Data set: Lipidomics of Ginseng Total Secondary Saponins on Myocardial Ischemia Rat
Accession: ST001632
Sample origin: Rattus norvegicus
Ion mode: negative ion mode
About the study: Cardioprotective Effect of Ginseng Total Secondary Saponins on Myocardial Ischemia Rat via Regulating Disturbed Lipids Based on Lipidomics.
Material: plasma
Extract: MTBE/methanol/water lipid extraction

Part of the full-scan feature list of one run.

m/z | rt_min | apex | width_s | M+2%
830.591 | 12.63 | 6.5e6 | 7 | 12
415.301 | 12.63 | 5.2e4 | 7 | -
582.511 | 12.63 | 3.0e4 | 5 | -
831.633 | 12.63 | 2.5e4 | 6 | -
831.651 | 12.63 | 2.1e4 | 4 | -
830.379 | 12.63 | 1.3e4 | 6 | -
415.296 | 12.65 | 1.7e5 | 7 | -
766.540 | 12.68 | 1.3e5 | 6 | 11
898.580 | 12.68 | 1.2e5 | 11 | 15
820.564 | 12.68 | 4.9e4 | 11 | 31
832.578 | 12.68 | 2.0e4 | 7 | -
880.608 | 12.70 | 2.3e5 | 6 | -
792.577 | 12.70 | 3.3e4 | 7 | -
716.524 | 12.70 | 1.5e4 | 6 | -
856.607 | 12.71 | 9.9e5 | 8 | 13
774.546 | 12.71 | 8.2e4 | 5 | 9
428.304 | 12.71 | 3.9e4 | 7 | -
789.614 | 12.71 | 2.6e4 | 6 | -
742.540 | 12.73 | 1.0e5 | 5 | -
764.582 | 12.73 | 9.9e4 | 6 | 10
866.629 | 12.73 | 4.7e4 | 9 | -
847.583 | 12.73 | 4.5e4 | 11 | -
762.567 | 12.73 | 3.6e4 | 6 | -
868.608 | 12.75 | 2.1e5 | 6 | 12
838.598 | 12.75 | 1.1e5 | 6 | 7
818.593 | 12.75 | 6.8e4 | 8 | 13
924.597 | 12.75 | 4.0e4 | 9 | -
790.598 | 12.76 | 2.9e5 | 6 | 11
788.582 | 12.76 | 3.8e4 | 5 | -
802.561 | 12.76 | 3.4e4 | 12 | -
841.645 | 12.76 | 3.2e4 | 7 | -
846.580 | 12.76 | 1.8e4 | 8 | -
840.613 | 12.78 | 1.9e5 | 6 | 16
858.585 | 12.78 | 2.1e4 | 6 | -
906.624 | 12.78 | 2.1e4 | 6 | -
882.623 | 12.79 | 6.8e5 | 4 | 13
844.608 | 12.79 | 2.9e5 | 6 | 15
950.612 | 12.79 | 2.9e4 | 5 | -
441.312 | 12.79 | 2.5e4 | 4 | -
912.596 | 12.79 | 2.4e4 | 6 | -
873.599 | 12.79 | 2.1e4 | 6 | -
872.596 | 12.79 | 1.5e4 | 5 | -
908.601 | 12.79 | 1.4e4 | 5 | -
776.561 | 12.81 | 6.8e4 | 8 | -
892.645 | 12.81 | 2.4e4 | 4 | -
885.550 | 12.81 | 2.4e4 | 10 | -
814.598 | 12.81 | 1.7e4 | 6 | -
816.614 | 12.83 | 5.3e4 | 6 | 11
750.545 | 12.85 | 2.9e5 | 5 | 8
778.577 | 12.85 | 2.7e4 | 5 | -
818.532 | 12.85 | 1.9e4 | 4 | -
806.591 | 12.86 | 1.1e6 | 4 | 10
874.580 | 12.86 | 7.9e4 | 5 | 13
403.296 | 12.86 | 3.4e4 | 4 | -
700.530 | 12.86 | 2.6e4 | 6 | 19
796.564 | 12.86 | 2.3e4 | 4 | -
870.625 | 12.86 | 1.5e4 | 8 | 76
822.580 | 12.88 | 4.5e4 | 6 | 29
832.607 | 12.89 | 2.4e6 | 5 | 12
877.216 | 12.89 | 5.1e5 | 6 | 49
829.645 | 12.89 | 4.6e5 | 9 | 13
803.629 | 12.89 | 1.7e5 | 7 | 12
900.596 | 12.89 | 1.2e5 | 8 | 13
416.304 | 12.89 | 7.7e4 | 6 | -
752.562 | 12.89 | 6.1e4 | 6 | 10
849.599 | 12.89 | 4.8e4 | 6 | 11
908.640 | 12.89 | 3.6e4 | 6 | -
871.617 | 12.89 | 2.9e4 | 7 | -
416.309 | 12.89 | 1.8e4 | 6 | -
438.608 | 12.89 | 1.7e4 | 5 | -
916.227 | 12.89 | 1.4e4 | 4 | -
833.590 | 12.91 | 3.8e4 | 7 | -
427.830 | 12.93 | 9.8e4 | 6 | -
726.546 | 12.93 | 4.2e4 | 6 | -
855.659 | 12.94 | 3.3e6 | 6 | 12
858.624 | 12.94 | 3.4e5 | 7 | 13
845.632 | 12.94 | 6.4e4 | 8 | 15
427.836 | 12.94 | 2.9e4 | 6 | -
892.645 | 12.94 | 2.0e4 | 8 | -
728.561 | 12.94 | 1.9e4 | 7 | -
926.612 | 12.94 | 1.3e4 | 10 | -
856.703 | 12.94 | 1.3e4 | 5 | -
923.648 | 12.96 | 1.1e5 | 8 | 20
872.651 | 12.96 | 4.4e4 | 8 | 15
897.632 | 12.96 | 4.3e4 | 9 | 13
610.542 | 12.96 | 1.7e4 | 4 | -
884.640 | 12.97 | 4.5e4 | 9 | -
744.555 | 13.01 | 2.3e4 | 5 | -
910.655 | 13.02 | 5.4e4 | 5 | -
802.576 | 13.02 | 4.8e4 | 4 | -
820.608 | 13.02 | 2.5e4 | 6 | 20
740.494 | 13.02 | 2.3e4 | 15 | -
831.663 | 13.02 | 1.6e4 | 5 | -
852.657 | 13.02 | 1.6e4 | 5 | 18
853.577 | 13.04 | 1.6e4 | 15 | -
778.576 | 13.06 | 1.1e5 | 6 | 8
875.687 | 13.06 | 6.3e4 | 6 | 14
846.622 | 13.06 | 4.4e4 | 8 | -
826.560 | 13.06 | 3.5e4 | 16 | -
804.592 | 13.06 | 3.4e4 | 10 | -
